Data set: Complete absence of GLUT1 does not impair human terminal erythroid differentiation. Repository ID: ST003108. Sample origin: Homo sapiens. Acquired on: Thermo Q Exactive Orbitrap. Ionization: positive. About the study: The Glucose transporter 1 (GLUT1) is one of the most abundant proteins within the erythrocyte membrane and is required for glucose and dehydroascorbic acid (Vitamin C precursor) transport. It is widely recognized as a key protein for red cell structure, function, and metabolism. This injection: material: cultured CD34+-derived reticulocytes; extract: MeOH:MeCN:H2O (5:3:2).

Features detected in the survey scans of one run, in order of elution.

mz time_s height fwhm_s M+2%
187.9600 3 7.6e3 4 -
130.0170 4 7.4e3 3 -
90.0090 5 1.6e4 3 -
322.0765 5 9.0e3 10 -
182.1175 5 8.6e3 9 -
538.1629 5 7.0e3 4 -
195.1012 6 1.2e4 3 -
137.0596 7 7.6e3 5 -
106.0503 7 7.7e3 8 -
611.1848 8 8.5e3 29 -
167.0338 8 6.3e3 5 -
115.0869 8 8.5e3 16 -
609.0913 8 8.2e3 4 -
142.0975 8 8.2e3 4 -
129.0523 8 8.2e3 17 -
276.8965 8 8.1e3 7 -
508.1880 8 8.0e3 4 -
112.0636 8 8.0e3 6 -
128.1184 8 7.9e3 10 -
155.0702 8 7.4e3 6 -
126.0663 8 6.5e3 5 -
684.2021 9 9.6e3 26 -
208.9820 9 8.0e3 24 -
68.0504 9 7.9e3 5 -
86.0846 9 7.4e3 11 -
668.1763 9 8.9e3 6 -
146.0810 9 7.7e3 7 -
112.0509 9 6.6e3 6 -
91.0549 9 6.3e3 3 -
90.0089 10 1.3e4 3 -
83.0499 10 8.8e3 22 -
165.0911 10 8.3e3 10 -
147.0763 11 1.1e4 17 -
91.0282 11 9.7e3 27 -
120.0558 11 7.1e3 4 -
137.0596 11 6.2e3 5 -
88.1128 12 7.7e3 6 -
86.5063 12 6.7e3 5 -
195.1014 12 1.6e4 8 -
183.9618 12 6.5e3 3 -
97.0099 13 1.1e4 9 -
429.0884 13 7.5e3 6 -
82.9456 13 6.9e3 4 -
135.0806 14 7.5e3 16 -
232.9800 14 7.2e3 3 -
181.1222 14 8.0e3 7 -
113.0350 14 7.7e3 7 -
259.1116 15 8.0e3 4 -
100.0874 16 8.8e3 14 -
120.0558 16 7.7e3 2 -
159.0835 17 8.2e3 12 -
145.1223 17 7.3e3 8 -
126.0664 17 7.0e3 4 -
124.0588 17 6.6e3 5 -
195.1013 18 1.7e4 9 -
135.9700 18 9.6e3 7 -
115.0393 18 7.2e3 12 -
149.9528 18 1.1e4 15 -
152.9624 18 6.6e3 7 -
193.1224 19 8.3e3 15 -
117.0913 19 8.3e3 8 -
97.9918 19 8.1e3 7 -
172.1695 19 7.6e3 15 -
160.9647 19 7.0e3 5 -
146.0811 20 8.6e3 16 -
237.1120 20 7.0e3 5 -
173.1172 20 7.7e3 23 -
87.5059 21 1.2e4 16 -
77.0019 21 8.5e3 15 -
195.1378 21 6.2e3 7 -
174.9567 21 9.4e3 9 -
156.9908 21 5.9e3 4 -
97.0093 22 9.5e3 4 -
119.0857 22 7.4e3 14 -
197.1535 23 9.2e3 16 -
232.9800 23 9.0e3 14 -
103.0395 23 8.6e3 8 -
182.1176 23 8.1e3 17 -
322.0767 23 7.9e3 8 -
166.9430 23 6.8e3 7 -
91.0549 23 6.5e3 4 -
609.0917 23 9.1e3 16 -
114.9565 23 8.1e3 21 -
130.0170 23 7.8e3 20 -
111.1172 24 8.2e3 17 -
142.1220 24 6.5e3 6 -
186.0760 24 6.2e3 3 -
87.5064 24 1.4e4 10 -
165.0910 24 9.2e3 7 -
178.0354 24 7.2e3 7 -
142.0863 24 7.0e3 3 -
99.0142 25 4.9e4 10 -
429.0883 25 8.3e3 12 -
253.2159 25 6.4e3 6 -
88.1128 25 9.9e3 14 -
117.0913 25 7.2e3 8 -
90.0089 26 1.2e4 3 -
555.1761 26 8.9e3 18 -
90.9773 26 8.6e3 22 -
578.9247 26 8.5e3 21 -
668.1763 26 8.2e3 9 -
152.0706 26 7.8e3 17 -
195.9121 26 8.1e3 6 -
179.1068 26 7.5e3 5 -
282.2213 26 7.3e3 5 -
508.1882 26 7.0e3 6 -
147.0763 27 1.0e4 10 -
159.0835 27 9.8e3 9 -
186.1852 27 8.4e3 15 -
151.1480 27 8.2e3 19 -
195.1014 27 1.4e4 8 -
113.0349 27 8.6e3 12 -
90.0089 28 1.1e4 2 -
480.1570 28 7.7e3 7 -
259.1116 28 7.6e3 9 -
337.0743 28 7.3e3 3 -
224.0671 28 7.0e3 5 -
91.0577 28 1.1e4 17 -
86.0846 28 8.4e3 7 -
115.0870 29 7.8e3 5 -
704.2108 29 7.4e3 5 -
80.9486 30 1.8e4 3 -
195.1225 30 7.8e3 4 -
195.1015 30 1.5e4 4 -
129.0523 30 9.0e3 5 -
112.0397 30 7.5e3 5 -
213.1596 30 7.0e3 3 -
140.9855 31 9.5e3 10 -
596.1361 31 8.2e3 29 -
79.0550 31 7.5e3 8 -
135.0806 31 7.4e3 7 -
195.1379 31 6.8e3 6 -
135.9700 31 6.6e3 5 -
137.0822 31 1.1e4 12 -
110.1049 31 6.8e3 3 -
251.8290 32 3.3e4 3 -
184.8670 32 2.7e4 2 -
189.1236 32 1.7e4 2 -
165.0911 33 7.5e3 5 -
85.0893 33 1.0e5 3 -
93.6025 33 7.4e4 3 -
72.5304 33 3.6e4 2 -
90.0089 33 1.9e4 4 -
65.0739 33 1.8e4 2 -
94.5460 34 2.2e5 2 -
141.0064 34 2.1e5 1 50
71.5316 34 1.8e5 2 -
117.9908 34 1.7e5 1 -
101.0256 34 1.7e5 2 -
86.9934 34 1.7e5 2 -
94.5473 34 1.3e5 2 -
168.4444 34 1.3e5 3 -
84.0383 34 9.9e4 2 -
124.0413 34 9.6e4 2 -
90.5076 34 8.3e4 2 -
159.0138 34 7.4e4 1 -
252.1629 34 7.2e4 2 -
231.9707 34 7.2e4 1 -
118.0352 34 7.0e4 2 -
91.0148 34 7.0e4 2 -
136.0244 34 6.7e4 1 -
124.0245 34 6.3e4 2 -
119.9879 34 6.2e4 1 -
94.5921 34 6.2e4 2 -
255.9387 34 5.4e4 1 -
179.9905 34 5.1e4 2 -
80.5404 34 4.3e4 1 -
213.9601 34 4.2e4 1 -
86.0789 34 3.8e4 1 -
244.9466 34 3.7e4 1 -
233.9678 34 3.6e4 1 -
144.9568 34 3.6e4 2 -
156.0140 34 3.6e4 2 -
161.0294 34 3.5e4 1 -
227.9443 34 3.5e4 1 -
161.9801 34 3.4e4 1 -
159.0170 34 3.4e4 1 -
254.9866 34 3.3e4 1 -
91.5053 34 3.3e4 2 -
172.0454 34 3.3e4 1 -
209.9337 34 3.1e4 1 -
88.9909 34 3.0e4 1 -
119.0141 34 2.8e4 2 -
91.0065 34 2.8e4 1 -
116.9622 34 2.6e4 2 -
202.9970 34 2.6e4 1 -
232.9228 34 2.6e4 1 -
87.9942 34 2.6e4 1 -
102.1157 34 2.5e4 3 -
179.9811 34 2.4e4 2 -
184.9696 34 2.1e4 2 -
213.8027 34 2.0e4 2 -
263.9465 34 2.0e4 1 -
235.9519 34 1.8e4 1 -
77.0738 34 1.8e4 1 -
100.0398 34 2.1e5 6 -
182.9622 34 1.8e5 2 -
68.9830 34 1.7e5 2 -
218.9835 34 1.4e5 2 26
265.0153 34 1.2e5 2 -
86.0971 34 1.0e5 3 -
75.0331 34 7.6e4 2 -
268.9477 34 6.7e4 1 -
126.5947 34 6.3e4 2 -
66.0198 34 5.9e4 2 -
89.5456 34 5.3e4 2 -
117.0661 34 4.7e4 10 -
184.9601 34 4.6e4 2 -
142.0349 34 4.6e4 2 -
101.9775 34 4.5e4 1 -
103.1234 34 4.4e4 3 -
105.0037 34 4.3e4 2 -
149.5973 34 3.8e4 1 -
89.1079 34 3.6e4 3 -
234.1810 34 3.2e4 2 -
65.0120 34 3.2e4 2 -
69.9838 34 3.0e4 1 -
149.9529 34 2.3e4 3 -
250.9604 34 1.7e4 1 -
214.1400 34 1.6e4 1 -
85.5910 34 1.3e4 2 -
72.0816 34 2.5e5 4 -
250.9496 34 1.4e5 1 -
80.0351 34 5.7e4 2 -
70.0660 34 5.4e4 3 -
91.5430 34 5.1e4 3 -
262.9141 34 2.6e4 1 -
318.9369 35 2.4e5 1 -
386.9242 35 1.4e5 1 -
158.1651 35 1.2e5 4 -
268.9601 35 1.1e5 1 -
215.2228 35 1.0e5 4 -
115.0869 35 9.7e4 2 -
680.8678 35 2.6e5 2 -
424.8925 35 2.3e5 2 -
748.8548 35 2.1e5 2 -
816.8422 35 1.6e5 1 -
356.9050 35 1.4e5 2 -
492.8796 35 1.3e5 2 -
628.8541 35 1.2e5 2 -
884.8297 35 1.2e5 1 -
696.8414 35 9.6e4 1 -
270.9773 35 9.0e4 2 -
764.8286 35 9.0e4 1 -
304.8928 35 8.7e4 2 -
290.9155 35 6.9e4 1 -
173.0783 35 3.4e4 2 -
313.0353 36 1.8e5 2 -
169.0946 36 1.6e5 2 -
298.1869 36 9.1e4 2 -
516.9973 36 7.1e4 1 -
336.0147 36 6.4e4 1 -
820.8165 36 2.7e5 1 -
812.8296 36 2.6e5 1 -
676.8553 36 2.5e5 1 -
846.8231 36 2.5e5 1 -
684.8423 36 2.4e5 1 -
880.8171 36 2.2e5 1 -
888.8035 36 2.0e5 1 -
914.8110 36 1.9e5 1 -
642.8615 36 1.8e5 1 -
872.8295 36 1.8e5 1 -
327.0509 36 1.8e5 2 -
804.8425 36 1.7e5 1 -
161.1283 36 1.4e5 4 -
155.0789 36 1.2e5 2 -
779.3377 36 1.1e5 1 -
312.9099 36 1.0e5 1 -
193.0349 36 7.0e4 1 -
329.0093 36 4.9e4 1 -
157.0800 36 4.4e4 2 -
396.8712 36 2.1e5 1 -
504.8673 36 1.9e5 2 -
276.8708 36 1.8e5 1 -
464.8587 36 1.8e5 1 -
178.0585 36 1.6e5 4 -
192.9097 36 1.2e5 2 -
964.7795 36 1.2e5 1 -
532.8465 36 9.5e4 1 -
200.0404 37 2.5e5 3 -
255.9776 37 2.2e5 1 -
216.0146 37 8.3e4 2 -
279.1288 37 1.8e5 1 -
86.9093 37 1.7e5 3 -
246.8673 37 1.2e5 1 -
413.2656 37 1.1e5 2 -
241.0082 37 2.3e5 2 -
100.9174 37 2.2e5 2 -
302.8288 37 2.0e5 1 -
135.0028 37 1.8e5 4 -
304.8257 37 1.4e5 1 -
177.0245 37 1.2e5 1 -
113.1076 38 2.8e5 2 -
110.0716 38 2.8e5 4 -
434.6903 38 2.6e5 2 -
169.0581 38 2.6e5 2 -
276.7886 38 2.4e5 2 -
76.0401 38 2.2e5 3 -
340.8023 38 2.1e5 3 -
412.7378 38 2.1e5 3 -
354.7794 38 2.0e5 3 -
398.7609 38 2.0e5 3 -
257.9487 38 2.0e5 3 -
338.8054 38 1.9e5 3 -
408.6797 38 1.8e5 2 -
246.1809 38 1.5e5 3 -
396.7638 38 1.3e5 3 -
164.1280 38 1.3e5 1 -
292.7626 38 1.2e5 2 -
530.6519 38 1.2e5 2 -
456.7191 38 1.1e5 3 -
273.9228 38 1.1e5 3 -
215.9646 38 1.1e5 3 -
400.7578 38 1.1e5 2 -
454.7221 38 7.4e4 2 -
300.8154 38 5.8e4 3 -
462.6437 38 2.8e5 2 -
230.8097 38 2.7e5 3 -
137.0708 38 2.1e5 1 -
176.1029 38 2.1e5 1 -
348.7240 38 2.1e5 2 -
88.0400 38 2.0e5 4 -
402.6882 38 2.0e5 2 -
142.9004 38 1.9e5 2 -
120.0657 38 1.8e5 2 -
192.0238 38 1.4e5 2 -
304.7424 38 1.3e5 2 -
498.8363 38 1.2e5 2 -
610.7581 38 1.2e5 1 -
416.7319 38 1.0e5 3 -
235.9669 38 9.4e4 2 -
164.0292 38 9.3e4 2 -
102.0554 38 8.9e4 3 -
370.7533 38 8.8e4 2 -
612.7556 38 8.8e4 2 -
514.8103 38 7.5e4 2 -
686.6876 38 7.2e4 2 -
174.8487 38 6.9e4 2 -
684.6907 38 6.7e4 2 -
342.7995 38 6.5e4 2 -
276.9848 38 2.8e5 2 -
394.8989 38 2.7e5 2 -
499.0324 38 2.6e5 2 -
298.8178 38 2.6e5 3 -
392.9016 38 2.4e5 2 -
436.8823 38 2.1e5 4 -
508.8190 38 2.0e5 2 -
166.1072 38 1.8e5 2 -
322.9632 38 1.7e5 2 -
399.0892 38 1.6e5 2 -
452.8563 38 1.5e5 3 -
501.0295 38 1.4e5 2 -
278.9818 38 1.2e5 2 -
614.9493 38 1.1e5 2 -
443.0708 38 1.1e5 2 -
220.0664 38 1.1e5 2 -
554.7976 38 1.1e5 2 -
378.9434 38 1.0e5 2 -
616.9459 38 1.0e5 2 -
550.8035 38 9.4e4 2 -
570.7711 38 8.8e4 2 -
255.0449 38 8.2e4 2 -
532.6490 38 7.9e4 2 -
526.7899 38 7.8e4 1 -
374.7819 38 7.8e4 2 -
450.8602 38 7.1e4 2 -
558.9876 38 7.0e4 2 -
185.1281 39 2.4e5 2 -
472.6934 39 2.1e5 3 -
182.9020 39 1.9e5 7 -
434.8864 39 1.7e5 2 -
291.0213 39 1.5e5 2 -
470.6962 39 1.2e5 3 -
430.7092 39 1.1e5 3 -
119.0836 39 1.0e5 2 -
568.7740 39 8.7e4 2 -
428.7120 39 8.5e4 2 -
396.8960 39 8.3e4 2 -
458.7161 39 7.9e4 2 -
365.1048 39 7.6e4 2 -
438.8805 39 7.6e4 2 -
588.6101 39 6.6e4 2 -
413.1259 39 6.1e4 2 -
186.1307 39 5.6e4 2 -
274.8388 39 2.6e5 4 -
414.7348 39 2.4e5 3 -
263.1457 39 2.3e5 1 -
356.7763 39 2.2e5 3 -
152.0220 39 2.2e5 2 -
244.1112 39 2.0e5 2 -
129.0536 39 2.0e5 5 -
276.8362 39 1.8e5 4 -
69.0344 39 1.6e5 3 -
160.0369 39 1.5e5 1 -
109.0288 39 1.4e5 3 -
406.1312 39 1.3e5 2 -
332.7975 39 1.3e5 3 -
193.9822 39 1.2e5 3 -
312.7946 39 1.2e5 3 -
392.7527 39 1.2e5 2 -
